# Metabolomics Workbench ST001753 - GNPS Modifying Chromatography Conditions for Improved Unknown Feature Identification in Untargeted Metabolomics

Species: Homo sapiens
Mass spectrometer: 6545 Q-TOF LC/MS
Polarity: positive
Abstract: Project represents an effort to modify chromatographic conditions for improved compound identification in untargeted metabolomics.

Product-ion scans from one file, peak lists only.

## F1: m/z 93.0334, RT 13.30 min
45.0085 = 620
45.0326 = 34
51.0394 = 577
52.0026 = 116
55.9528 = 353
61.0060 = 999
65.0566 = 471
66.0649 = 380
77.0414 = 269
77.0581 = 827

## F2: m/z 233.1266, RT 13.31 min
55.0346 = 27
55.0719 = 56
68.0669 = 104
71.1046 = 34
81.0891 = 121
84.9797 = 113
85.0008 = 15
87.9708 = 34
89.0629 = 56
95.0358 = 44
95.0686 = 58
95.9967 = 50
107.0674 = 28
114.0067 = 77
117.0178 = 20
120.1024 = 108
121.0743 = 79
123.0677 = 35
133.0201 = 48
158.0123 = 362
167.0669 = 18
168.8877 = 28
172.0295 = 93
173.0989 = 82
187.0096 = 38
187.1113 = 146
187.1449 = 999
189.1418 = 36
190.0383 = 229
191.1364 = 17
193.0615 = 80
212.0332 = 23
215.1398 = 49

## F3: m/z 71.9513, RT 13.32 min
42.0503 = 383
42.3743 = 13
43.0579 = 72
43.0716 = 44
44.0660 = 537
44.2700 = 75
44.2815 = 13
54.5584 = 17
55.0723 = 999
55.6388 = 12
55.9514 = 69
56.0679 = 689
56.1808 = 19
56.2908 = 18
56.7415 = 20
57.0756 = 705
57.6209 = 34
70.0831 = 38

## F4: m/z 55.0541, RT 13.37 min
53.0565 = 999

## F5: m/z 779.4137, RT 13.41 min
118.1410 = 100
151.0130 = 11
225.1228 = 79
360.8496 = 24
391.1469 = 77
410.1529 = 47
411.2481 = 24
464.2710 = 42
481.1883 = 45
506.1637 = 61
507.1637 = 42
507.2058 = 11
519.2079 = 33
540.2992 = 48
542.7147 = 76
546.2732 = 123
549.2847 = 14
553.7842 = 41
584.2235 = 32
587.7195 = 67
588.2866 = 67
623.2808 = 35
623.3245 = 60
624.3252 = 46
624.8381 = 22
633.1940 = 41
664.7146 = 49
692.7562 = 15
715.4044 = 61
720.3907 = 46
735.4229 = 43
737.6096 = 62
745.7181 = 11
762.2365 = 22
762.3997 = 48
779.4203 = 999

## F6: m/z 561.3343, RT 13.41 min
84.1003 = 656
158.1142 = 209
168.0869 = 362
175.0908 = 650
175.1411 = 999
195.1103 = 320
211.1649 = 405
217.0929 = 390
218.1043 = 243
224.1551 = 301
260.1429 = 198
275.1243 = 224
286.1941 = 623
299.0910 = 244
303.1946 = 247
332.1731 = 297
379.2642 = 278
387.7041 = 197
415.6512 = 613
419.1824 = 265
431.1648 = 161
440.2193 = 411
461.2173 = 197
483.9997 = 280
490.1781 = 443
492.2292 = 323
499.2566 = 202
500.1915 = 416
522.7601 = 612
529.0237 = 817
532.7334 = 579
533.2195 = 252
539.7726 = 308
543.2922 = 266
545.7667 = 278
552.7691 = 239

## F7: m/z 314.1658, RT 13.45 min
70.0483 = 111
70.0853 = 422
83.0804 = 627
84.0643 = 210
84.1015 = 134
86.1167 = 999
87.0760 = 175
93.0896 = 62
95.0795 = 150
112.1092 = 133
114.1219 = 82
115.0707 = 58
116.0921 = 78
125.0920 = 73
129.0887 = 279
129.1358 = 61
139.0982 = 90
152.1276 = 63
157.1318 = 117
166.0833 = 68
173.1501 = 75
175.1416 = 252
176.1441 = 62
185.0781 = 76
196.1666 = 251
197.0676 = 59
197.1512 = 505
199.1090 = 58
212.0909 = 164
212.1224 = 54
219.1347 = 71
226.1275 = 68
256.1244 = 57
272.1565 = 165
309.1459 = 53
314.1668 = 66

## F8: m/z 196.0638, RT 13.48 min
43.0724 = 63
55.0348 = 28
55.9990 = 92
70.0472 = 31
70.0853 = 91
71.0693 = 46
84.0988 = 15
86.1158 = 81
93.0368 = 33
93.0532 = 56
94.0850 = 132
96.0855 = 77
98.0521 = 31
99.0384 = 77
108.0673 = 51
110.0937 = 134
121.0506 = 999
121.1003 = 16
122.0907 = 52
124.1116 = 47
132.0673 = 37
134.0911 = 35
135.9903 = 27
141.0860 = 28
150.0816 = 74
168.1194 = 67
169.0980 = 43

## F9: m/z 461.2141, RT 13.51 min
72.0996 = 190
86.1160 = 619
97.0863 = 97
110.0928 = 721
129.0884 = 202
129.1241 = 81
138.0866 = 246
158.1118 = 117
165.1034 = 88
166.0831 = 999
173.1515 = 336
180.0741 = 143
185.1492 = 76
187.1326 = 109
190.1486 = 111
191.1194 = 253
195.1147 = 88
196.1167 = 84
209.1237 = 153
219.1093 = 867
220.1099 = 143
243.1579 = 272
244.0801 = 72
244.1354 = 70
261.1618 = 195
295.6861 = 157
304.1956 = 99
305.2030 = 69
318.1539 = 75
341.0337 = 66
344.7145 = 126
352.1361 = 105
360.1807 = 131
416.2130 = 234
433.7372 = 96
445.1867 = 93

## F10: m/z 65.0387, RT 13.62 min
64.9534 = 999
65.0392 = 455

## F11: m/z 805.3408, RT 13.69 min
129.1003 = 169
213.8868 = 12
214.0979 = 10
384.1944 = 23
470.2198 = 20
479.1719 = 16
537.9295 = 153
555.1927 = 30
653.0850 = 10
655.2616 = 60
664.7425 = 12
683.3247 = 65
695.7833 = 60
717.2949 = 65
726.3619 = 19
738.2644 = 47
743.9396 = 12
744.8599 = 18
752.2421 = 41
792.7272 = 59
792.7678 = 20
794.0951 = 70
797.3561 = 113
805.3369 = 999

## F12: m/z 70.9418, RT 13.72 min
41.0393 = 892
42.9848 = 302
43.0191 = 802
43.0539 = 471
44.9787 = 218
53.0387 = 417
53.9396 = 999
55.9343 = 87
68.0488 = 67
70.9410 = 458

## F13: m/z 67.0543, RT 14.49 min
40.0193 = 53
41.0271 = 483
41.0394 = 999
51.1585 = 150
65.0378 = 485
67.0521 = 613

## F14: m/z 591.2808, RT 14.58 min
84.0803 = 290
120.0833 = 450
131.0761 = 301
159.0751 = 999
175.1189 = 796
177.0984 = 246
187.0743 = 208
197.0560 = 466
198.0905 = 458
223.1052 = 276
242.1093 = 293
270.1075 = 535
274.1030 = 290
345.1493 = 676
360.1951 = 327
373.1450 = 214
417.7134 = 240
431.0710 = 218
438.7154 = 412
438.9623 = 205
441.7208 = 343
461.2463 = 444
474.1982 = 247
512.2364 = 294
514.2065 = 232
521.2362 = 254
530.2386 = 320
532.2831 = 378
533.2766 = 255
533.5495 = 456
546.7535 = 389
549.5593 = 409
573.2751 = 241
580.2799 = 463
582.2568 = 345
591.2774 = 590

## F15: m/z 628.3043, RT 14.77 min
71.0675 = 36
158.0928 = 56
186.1176 = 55
205.0047 = 46
225.0980 = 136
228.0930 = 64
254.1484 = 61
272.1351 = 29
289.1593 = 125
314.0551 = 55
324.3834 = 21
327.1916 = 67
370.1307 = 70
375.0642 = 58
404.1768 = 117
413.2085 = 17
414.0225 = 18
453.0639 = 157
454.9239 = 80
501.6892 = 56
510.2272 = 123
519.1784 = 31
521.9786 = 39
527.2746 = 67
527.7763 = 180
528.1919 = 54
528.2748 = 112
528.6094 = 22
528.7214 = 25
529.1566 = 31
567.1408 = 28
569.0281 = 37
570.2606 = 135
576.2319 = 21
610.7877 = 30
628.3010 = 999

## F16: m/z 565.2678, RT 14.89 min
84.0419 = 668
120.0781 = 599
121.0826 = 457
130.0856 = 482
165.0755 = 270
167.0885 = 289
173.0937 = 256
195.0845 = 205
196.0876 = 379
263.1289 = 224
276.0495 = 348
300.1097 = 294
309.0358 = 329
317.1515 = 372
327.0949 = 556
332.1191 = 191
337.1637 = 213
344.4256 = 188
373.0180 = 307
376.0345 = 330
390.9659 = 273
391.0269 = 999
414.0415 = 588
416.8653 = 537
418.1572 = 199
435.1521 = 187
448.1864 = 357
459.9418 = 188
461.1570 = 194
461.2484 = 439
506.4438 = 214
507.2664 = 519
529.2640 = 558
529.8110 = 540
544.2228 = 338
548.1711 = 519

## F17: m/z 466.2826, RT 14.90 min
58.0642 = 48
70.0658 = 35
84.0420 = 41
84.0807 = 177
119.0078 = 46
127.0869 = 102
128.0482 = 79
129.1014 = 999
130.1068 = 108
137.0470 = 91
159.1096 = 43
175.1178 = 190
176.1220 = 45
185.1236 = 56
188.0398 = 42
189.0886 = 39
212.1380 = 72
216.1317 = 97
218.0894 = 58
225.0817 = 49
226.1136 = 38
230.1472 = 139
257.0965 = 76
281.1093 = 54
281.1878 = 57
290.1573 = 79
319.0103 = 56
323.8067 = 70
325.2159 = 62
335.1050 = 58
343.2316 = 95
388.1728 = 85
397.0412 = 54
398.2545 = 59
398.7337 = 65
403.1164 = 52

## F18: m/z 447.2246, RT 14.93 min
56.0504 = 102
72.0774 = 95
84.9595 = 162
115.0837 = 125
121.0496 = 199
126.0525 = 80
133.0991 = 145
143.0018 = 609
150.0654 = 154
165.0608 = 155
167.1106 = 199
187.0669 = 98
189.0844 = 141
201.0419 = 824
212.1071 = 211
227.0919 = 142
238.1185 = 180
249.1141 = 94
255.0795 = 98
259.0839 = 772
272.9391 = 88
273.1005 = 999
278.1078 = 191
285.1354 = 181
292.0943 = 72
356.9595 = 72
360.0675 = 98
378.1708 = 101
401.0768 = 124
401.1000 = 162
402.2614 = 77
403.1731 = 77
419.1607 = 139
429.1158 = 93
430.1471 = 119
438.6996 = 201

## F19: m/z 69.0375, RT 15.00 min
40.4951 = 72
41.0395 = 343
42.0344 = 999
42.0642 = 10
52.0154 = 15
54.0338 = 69

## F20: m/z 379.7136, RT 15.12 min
70.0289 = 21
70.0664 = 46
72.0816 = 16
83.0603 = 22
84.0436 = 15
84.0807 = 21
86.0967 = 999
87.0540 = 28
87.1000 = 53
101.0702 = 27
127.0855 = 23
131.1172 = 236
132.1203 = 17
133.1171 = 17
158.0917 = 25
175.1178 = 76
176.1202 = 15
196.1418 = 16
197.1264 = 96
208.0954 = 62
214.1548 = 19
225.1230 = 42
226.1278 = 16
230.0783 = 15
238.0800 = 25
242.1489 = 85
254.1241 = 20
269.1712 = 14
272.1330 = 74
289.1600 = 297
290.1612 = 32
314.1620 = 31
323.6889 = 15
335.0962 = 14
339.1603 = 14
352.1230 = 19

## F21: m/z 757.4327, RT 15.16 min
109.0760 = 105
121.0481 = 50
124.1091 = 69
214.1454 = 17
276.1780 = 43
341.0186 = 59
348.1736 = 10
356.1588 = 5
423.2691 = 26
428.1292 = 14
442.0915 = 132
531.0469 = 55
534.9354 = 32
538.7658 = 51
585.9268 = 13
593.2621 = 12
597.1643 = 126
597.2657 = 6
626.2710 = 53
626.3469 = 8
626.3730 = 8
628.3066 = 26
633.8420 = 122
670.2248 = 44
677.0881 = 55
740.3967 = 56
740.4216 = 42
757.4282 = 999

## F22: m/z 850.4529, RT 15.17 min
186.2226 = 303
187.2238 = 63
188.2236 = 339
262.1047 = 22
571.2208 = 48
609.9026 = 88
624.6271 = 328
633.2569 = 20
647.0110 = 10
676.3317 = 82
694.3214 = 277
698.4776 = 58
702.6874 = 107
719.9629 = 25
754.9783 = 10
790.3882 = 57
806.3088 = 112
833.4452 = 45
833.9420 = 23
850.4474 = 999

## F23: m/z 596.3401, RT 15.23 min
70.0650 = 124
97.0269 = 13
120.0779 = 55
208.0723 = 101
237.1039 = 36
254.9872 = 23
270.1425 = 14
287.1293 = 92
288.0945 = 51
294.1861 = 65
308.1721 = 44
310.2137 = 52
342.0094 = 51
360.0349 = 10
363.0500 = 20
366.0820 = 64
367.1595 = 155
384.1866 = 999
384.7202 = 18
384.9529 = 54
385.1921 = 141
388.9354 = 31
418.0302 = 59
431.1588 = 70
464.2431 = 14
465.1317 = 28
489.7421 = 14
518.2195 = 26
523.8788 = 18
545.1969 = 27
558.8695 = 22
564.9647 = 40
577.7031 = 57
578.2640 = 13

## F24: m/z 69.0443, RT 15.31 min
41.0389 = 323
41.0629 = 8
41.2049 = 16
42.0338 = 697
69.0451 = 999

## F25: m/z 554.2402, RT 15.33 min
84.0424 = 883
108.0569 = 151
110.0717 = 294
112.0838 = 311
135.0025 = 505
147.1123 = 404
157.0796 = 196
187.0838 = 221
225.0947 = 344
255.0635 = 392
262.1015 = 740
276.0392 = 704
286.1448 = 201
289.1536 = 341
296.1260 = 349
301.1449 = 155
301.3259 = 181
325.0548 = 634
350.1785 = 347
355.0689 = 249
378.9834 = 396
381.0661 = 181
386.1756 = 390
424.1302 = 999
433.1817 = 239
442.1904 = 948
445.4338 = 246
457.2413 = 816
465.1492 = 263
466.2780 = 521
479.7847 = 209
485.8488 = 165
488.7781 = 502
524.6492 = 293
536.2527 = 203
536.6337 = 666

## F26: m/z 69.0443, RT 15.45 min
40.9864 = 31
41.0391 = 533
42.0343 = 409
42.2494 = 25
54.0357 = 36
69.0451 = 999

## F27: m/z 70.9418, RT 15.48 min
43.0177 = 609
43.0546 = 983
43.1883 = 58
53.0393 = 999
53.0668 = 39
53.9380 = 714
55.0548 = 223
70.9388 = 242

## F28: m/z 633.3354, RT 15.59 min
133.0591 = 110
158.0244 = 175
179.0885 = 154
186.1044 = 213
208.0688 = 164
221.0987 = 190
225.0954 = 183
226.1006 = 80
230.0740 = 164
237.0923 = 139
296.1339 = 344
313.1836 = 150
337.1673 = 166
352.0566 = 107
364.1903 = 79
367.1345 = 189
389.0519 = 119
407.2301 = 110
449.2061 = 123
458.9285 = 72
460.2170 = 168
469.6977 = 106
481.6875 = 175
487.1842 = 100
500.2821 = 117
502.6523 = 193
520.1877 = 75
531.3081 = 81
560.8450 = 88
588.3285 = 76
605.3276 = 225
605.8406 = 138
613.2513 = 204
615.3359 = 147
616.1842 = 165
633.3375 = 999

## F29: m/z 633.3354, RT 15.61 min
179.0919 = 47
208.0734 = 86
221.1342 = 87
225.0980 = 999
226.1004 = 146
252.0518 = 147
280.0055 = 177
281.0073 = 77
293.1540 = 41
296.1339 = 725
304.1708 = 86
317.0656 = 51
324.0009 = 96
346.1827 = 40
381.2522 = 81
384.1409 = 79
407.2280 = 63
431.2459 = 70
460.2271 = 48
475.2173 = 115
479.6922 = 234
492.2473 = 122
496.6667 = 127
514.2788 = 46
520.2428 = 84
551.8702 = 43
569.0769 = 34
571.2635 = 121
573.9650 = 92
582.8582 = 50
586.1029 = 84
605.3400 = 359
606.3415 = 76
615.3085 = 101
616.3090 = 52
633.3337 = 388

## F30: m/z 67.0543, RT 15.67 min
40.0185 = 999
41.0386 = 438
67.0551 = 367
